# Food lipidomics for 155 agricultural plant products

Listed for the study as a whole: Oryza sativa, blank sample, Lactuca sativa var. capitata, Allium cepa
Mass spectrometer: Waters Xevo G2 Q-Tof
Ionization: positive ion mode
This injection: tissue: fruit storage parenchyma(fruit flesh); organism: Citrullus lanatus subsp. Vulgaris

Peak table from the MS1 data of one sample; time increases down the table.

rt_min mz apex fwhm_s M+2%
5.39 871.623 5.9e2 14 -
5.39 597.471 4.3e2 5 -
5.40 682.603 9.5e2 3 -
5.40 842.647 4.4e2 5 -
5.40 628.568 3.6e2 4 -
5.40 460.373 3.3e2 7 -
5.40 392.279 3.1e2 7 -
5.42 313.273 1.1e3 5 -
5.42 149.027 7.0e2 6 -
5.42 633.480 6.9e2 3 -
5.42 675.553 5.7e2 4 -
5.42 728.636 5.7e2 2 -
5.42 139.124 5.1e2 4 -
5.42 151.122 4.1e2 16 -
5.42 780.562 4.0e2 7 -
5.42 640.522 4.0e2 5 -
5.42 844.597 3.3e2 5 -
5.43 785.578 7.0e2 6 -
5.43 653.579 3.7e2 4 -
5.43 450.364 3.5e2 5 -
5.43 125.111 3.1e2 2 -
5.44 550.426 6.9e2 3 -
5.44 128.112 5.7e2 4 -
5.44 156.134 5.4e2 6 -
5.44 819.598 3.1e2 13 -
5.44 128.102 3.0e2 4 -
5.45 826.682 7.5e2 6 70
5.46 571.440 3.0e2 5 -
5.47 167.030 6.7e2 4 -
5.47 555.454 5.7e2 11 -
5.47 195.124 2.9e2 5 -
5.48 668.606 7.0e2 5 -
5.48 427.381 7.0e2 11 -
5.48 621.530 6.3e2 5 -
5.48 709.616 5.5e2 9 -
5.48 604.550 3.5e2 4 -
5.50 562.530 8.1e2 6 -
5.50 621.561 6.3e2 7 -
5.50 622.592 6.0e2 4 -
5.50 608.575 5.3e2 4 -
5.50 537.433 4.8e2 5 -
5.50 682.617 4.1e2 9 -
5.50 623.597 3.9e2 6 -
5.50 580.547 3.5e2 6 -
5.52 708.614 7.0e2 10 -
5.52 814.638 6.8e2 9 -
5.52 653.590 5.0e2 5 -
5.52 812.614 4.2e2 7 -
5.52 762.597 3.9e2 10 -
5.52 149.926 3.0e2 7 -
5.53 845.625 9.8e2 5 -
5.53 568.429 8.2e2 15 -
5.53 817.641 7.3e2 8 -
5.53 846.611 6.2e2 9 -
5.53 679.605 6.1e2 10 -
5.53 190.963 4.3e2 9 -
5.53 696.649 4.2e2 9 -
5.53 756.557 3.8e2 8 -
5.53 610.480 3.5e2 8 -
5.53 641.574 3.3e2 9 -
5.53 129.068 2.9e2 6 -
5.54 790.623 7.7e2 5 -
5.54 643.549 5.6e2 7 -
5.54 694.609 4.4e2 7 -
5.54 696.621 4.1e2 7 -
5.55 644.513 1.0e3 3 -
5.55 536.429 9.3e2 7 -
5.55 754.640 4.5e2 5 -
5.56 129.105 3.6e2 8 -
5.56 581.475 3.6e2 7 -
5.57 551.443 8.8e2 4 -
5.57 156.139 3.7e2 6 -
5.57 759.581 3.5e2 8 -
5.57 871.653 3.2e2 8 -
5.57 822.595 3.1e2 7 -
5.58 652.579 7.9e2 5 -
5.58 790.640 5.9e2 7 -
5.58 873.638 5.9e2 7 -
5.58 785.588 5.5e2 7 -
5.58 659.511 4.9e2 9 -
5.58 847.624 4.2e2 3 -
5.58 207.156 3.4e2 9 -
5.58 598.462 3.2e2 9 -
5.58 251.184 2.9e2 4 -
5.60 850.680 4.7e2 4 -
5.60 151.124 4.4e2 5 -
5.60 858.625 4.1e2 10 -
5.61 652.607 5.8e2 3 -
5.61 870.612 4.7e2 8 -
5.61 568.417 6.6e2 6 -
5.61 111.093 4.1e2 8 -
5.62 761.589 1.0e3 4 -
5.62 884.635 3.2e2 5 -
5.63 787.587 8.4e2 5 -
5.63 782.559 7.1e2 14 -
5.63 651.647 6.2e2 4 -
5.63 866.681 5.8e2 3 -
5.63 550.421 4.6e2 6 -
5.63 874.651 3.9e2 3 -
5.63 129.108 3.3e2 4 -
